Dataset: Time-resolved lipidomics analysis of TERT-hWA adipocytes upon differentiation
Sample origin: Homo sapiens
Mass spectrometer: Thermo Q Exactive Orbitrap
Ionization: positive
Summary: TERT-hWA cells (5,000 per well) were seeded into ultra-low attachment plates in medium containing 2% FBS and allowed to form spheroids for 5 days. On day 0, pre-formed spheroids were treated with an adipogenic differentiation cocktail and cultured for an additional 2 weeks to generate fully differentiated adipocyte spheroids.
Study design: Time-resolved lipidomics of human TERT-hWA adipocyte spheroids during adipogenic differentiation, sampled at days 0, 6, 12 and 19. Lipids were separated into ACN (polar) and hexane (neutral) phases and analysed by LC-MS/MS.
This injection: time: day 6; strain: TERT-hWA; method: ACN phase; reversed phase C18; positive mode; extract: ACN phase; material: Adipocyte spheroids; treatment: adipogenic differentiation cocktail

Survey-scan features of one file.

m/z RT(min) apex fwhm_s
348.3110 3.27 5.6e4 16
364.1756 3.27 2.3e4 51
688.7639 3.27 2.0e4 24
311.2559 3.31 1.1e5 88
450.3217 3.31 9.1e4 184
518.3226 3.31 7.4e4 16
259.2056 3.31 4.8e4 208
446.2905 3.31 4.1e4 13
310.8510 3.31 3.6e4 162
750.7941 3.31 3.1e4 50
516.3907 3.35 9.4e4 11
687.3568 3.35 9.2e4 13
555.3967 3.35 4.5e4 24
427.2457 3.35 2.9e4 72
272.9447 3.35 2.8e4 69
385.8732 3.35 2.3e4 61
430.2650 3.35 2.3e4 21
391.3418 3.35 2.0e4 29
550.3754 3.40 1.3e5 16
567.3555 3.40 1.1e5 13
544.3372 3.40 9.3e4 13
527.3867 3.40 8.4e4 16
609.3404 3.40 8.4e4 13
432.3690 3.40 7.1e4 19
671.3304 3.40 6.2e4 13
409.2928 3.40 6.0e4 16
755.3430 3.40 5.9e4 16
677.3281 3.40 5.8e4 13
745.3155 3.40 5.5e4 11
273.2210 3.40 4.9e4 32
649.3480 3.40 4.1e4 11
313.1624 3.40 2.8e4 19
427.8464 3.40 2.8e4 50
276.1808 3.40 2.7e4 35
334.8372 3.40 2.5e4 24
496.3842 3.40 2.4e4 37
342.3368 3.40 2.4e4 35
332.2433 3.40 2.3e4 40
266.1964 3.40 2.1e4 37
356.3160 3.44 3.9e4 48
314.2327 3.44 2.4e4 27
290.1348 3.44 2.3e4 53
328.3576 3.49 1.5e5 206
509.3346 3.49 1.4e5 11
486.3462 3.49 1.2e5 11
429.2616 3.49 9.2e4 117
466.4107 3.49 5.2e4 133
418.3165 3.49 4.6e4 11
262.2531 3.49 3.3e4 254
261.2215 3.49 3.1e4 32
336.2382 3.49 2.8e4 106
472.3636 3.53 1.1e5 11
618.3622 3.53 3.7e4 16
269.1748 3.53 2.9e4 80
440.3854 3.53 2.7e4 16
392.2645 3.53 2.4e4 21
330.3367 3.58 7.2e4 11
377.3263 3.58 7.0e4 61
290.2772 3.58 4.0e4 51
251.1276 3.58 2.4e4 45
422.3845 3.62 1.2e5 67
457.2337 3.62 3.1e4 77
376.2333 3.62 2.6e4 109
313.2363 3.62 2.4e4 24
659.2877 3.67 1.3e5 11
637.3056 3.67 7.6e4 11
539.3199 3.67 5.1e4 11
294.1915 3.67 2.5e4 11
428.3376 3.71 1.2e5 13
333.3001 3.71 1.1e5 93
351.3302 3.71 9.6e4 106
411.1724 3.71 4.5e4 144
420.2595 3.71 3.8e4 114
422.3483 3.71 2.9e4 13
456.2303 3.76 9.3e4 133
394.2962 3.76 2.1e4 22
332.2432 3.76 2.1e4 19
286.2743 3.80 3.1e4 29
716.5525 3.89 1.2e5 19
614.3324 3.89 7.2e4 30
318.1662 3.89 2.4e4 147
438.2984 3.93 9.3e4 11
524.3752 3.93 8.3e4 11
498.8275 3.93 3.9e4 259
442.8275 3.93 3.6e4 162
330.2280 3.93 2.8e4 45
384.3113 3.98 7.0e4 13
416.8129 3.98 5.6e4 441
508.8574 3.98 5.5e4 302
344.3162 3.98 4.0e4 136
457.2774 3.98 3.7e4 37
311.1467 3.98 3.6e4 104
486.7975 3.98 3.4e4 107
451.3253 3.98 3.2e4 85
401.4105 3.98 3.1e4 67
430.2655 3.98 2.8e4 24
392.2655 3.98 2.7e4 53
266.1390 3.98 2.7e4 138
449.2942 3.98 2.7e4 29
408.9192 3.98 2.3e4 40
755.5318 4.02 9.8e4 11
474.3786 4.02 8.6e4 11
292.8636 4.02 6.6e4 444
355.2816 4.02 4.4e4 61
462.1470 4.02 4.1e4 66
418.8099 4.02 4.0e4 226
320.2797 4.02 3.3e4 21
285.0637 4.02 3.1e4 197
284.2070 4.02 2.9e4 85
560.8724 4.02 2.9e4 170
332.9157 4.02 2.8e4 53
310.9131 4.02 2.7e4 42
311.2948 4.02 2.6e4 48
323.1902 4.02 2.6e4 186
834.7663 4.02 2.6e4 45
288.2534 4.02 2.5e4 27
375.8443 4.02 2.4e4 21
447.2490 4.07 1.2e5 11
425.2673 4.07 1.2e5 11
733.5189 4.07 9.4e4 8
478.4394 4.07 6.4e4 13
576.8447 4.07 4.2e4 224
293.1729 4.07 3.2e4 93
634.8027 4.07 3.0e4 80
276.2172 4.07 3.0e4 114
566.8142 4.07 2.8e4 66
688.7640 4.07 2.6e4 34
650.4399 4.11 9.9e4 21
676.4554 4.11 5.9e4 24
424.8974 4.11 5.8e4 369
299.2583 4.11 4.3e4 114
369.3843 4.16 3.6e4 11
378.3346 4.16 3.4e4 53
328.2483 4.20 2.5e4 48
352.2334 4.24 3.2e4 202
427.2462 4.24 2.3e4 24
275.2373 4.29 3.4e4 99
266.1966 4.29 2.3e4 19
399.3947 4.33 6.1e4 13
376.3190 4.33 5.8e4 16
354.3368 4.33 5.7e4 13
356.3526 4.33 5.5e4 168
554.7852 4.33 2.7e4 83
428.3743 4.33 2.5e4 13
427.8471 4.33 2.0e4 11
371.1016 4.38 1.3e5 8
358.3318 4.42 9.0e4 83
427.3898 4.42 6.7e4 11
385.3790 4.42 6.1e4 11
330.3004 4.42 5.3e4 187
335.2556 4.42 3.6e4 19
441.3004 4.47 8.0e4 24
564.8143 4.47 2.5e4 21
336.2383 4.47 2.4e4 24
280.2485 4.47 2.4e4 24
253.2160 4.47 2.3e4 24
299.1469 4.51 2.9e4 27
251.1642 4.51 2.5e4 66
276.1809 4.51 2.1e4 24
391.3417 4.55 6.2e4 24
251.1276 4.55 2.6e4 29
282.2795 4.60 4.4e4 16
370.3684 4.60 2.3e4 35
486.3584 4.64 3.4e4 40
347.3158 4.69 1.0e5 13
496.8266 4.69 3.6e4 152
644.8321 4.69 3.0e4 64
538.8003 4.69 2.9e4 42
378.8386 4.69 2.3e4 32
341.1575 4.69 2.2e4 19
420.2599 4.73 3.1e4 56
314.2327 4.73 2.6e4 29
482.3250 4.77 1.1e5 11
876.6624 4.77 1.0e5 11
386.3264 4.77 1.0e5 8
409.3136 4.77 8.2e4 19
364.2566 4.77 3.7e4 75
408.2571 4.77 3.1e4 19
303.2896 4.82 1.5e5 29
325.2714 4.82 6.7e4 19
334.2951 4.82 3.4e4 109
422.3041 4.82 3.3e4 59
327.1417 4.82 2.9e4 27
261.2215 4.82 2.7e4 64
284.2222 4.82 2.6e4 62
384.3476 4.87 1.5e5 99
290.8667 4.87 1.4e5 518
353.2480 4.87 1.4e5 8
390.1959 4.87 1.1e5 8
563.0693 4.87 1.0e5 14
331.2031 4.87 2.9e4 30
651.8667 4.87 2.7e4 19
332.2433 4.87 2.7e4 67
295.9568 4.87 2.6e4 202
309.2038 4.87 2.5e4 35
363.2531 4.91 1.3e5 112
548.7287 4.91 9.1e4 11
473.3821 4.91 6.8e4 78
450.3794 4.91 4.2e4 91
488.3742 4.91 4.2e4 40
